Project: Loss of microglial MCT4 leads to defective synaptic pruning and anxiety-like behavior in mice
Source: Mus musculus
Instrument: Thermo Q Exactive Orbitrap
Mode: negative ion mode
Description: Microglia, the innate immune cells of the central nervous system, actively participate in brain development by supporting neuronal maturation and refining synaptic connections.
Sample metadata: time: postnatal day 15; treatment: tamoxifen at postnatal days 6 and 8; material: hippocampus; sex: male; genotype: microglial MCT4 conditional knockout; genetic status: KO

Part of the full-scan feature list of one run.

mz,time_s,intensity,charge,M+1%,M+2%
161.889,270,5.8e3,-,-,-
128.070,270,3.4e3,-,-,-
134.895,270,4.4e3,-,-,-
171.066,270,3.9e3,-,-,-
320.062,270,3.8e3,-,-,-
159.938,270,3.4e3,-,-,-
149.034,270,3.4e3,-,-,-
177.902,270,3.2e3,-,-,-
128.958,270,3.2e3,-,-,-
269.861,271,3.1e3,-,-,-
115.002,272,6.1e3,-,-,-
336.795,272,3.5e3,-,-,-
139.013,272,3.5e3,-,-,-
136.014,272,3.2e3,-,-,-
118.003,272,3.1e3,-,-,-
99.990,273,1.0e4,-,-,-
107.995,273,3.6e3,-,-,-
112.953,274,3.0e3,-,-,-
95.979,276,9.4e4,-,-,-
91.029,276,7.9e4,-,-,-
130.058,276,3.2e3,-,-,-
114.055,276,3.8e3,-,-,-
353.856,276,2.9e3,-,-,-
76.968,277,9.6e4,-,-,-
116.923,277,7.8e3,-,-,-
161.889,277,4.6e3,-,-,-
102.054,277,3.8e3,-,-,-
145.060,277,3.0e3,-,-,-
83.000,277,2.9e3,-,-,-
115.002,277,4.7e3,-,-,-
96.044,277,3.3e3,-,-,-
187.061,278,2.9e3,-,-,-
137.023,279,3.3e3,-,-,-
95.983,280,2.9e3,-,-,-
91.029,280,7.8e4,-,-,-
311.013,280,3.5e3,-,-,-
198.953,280,3.0e3,-,-,-
125.071,280,3.0e3,-,-,-
161.889,281,3.7e3,-,-,-
184.097,281,3.0e3,-,-,-
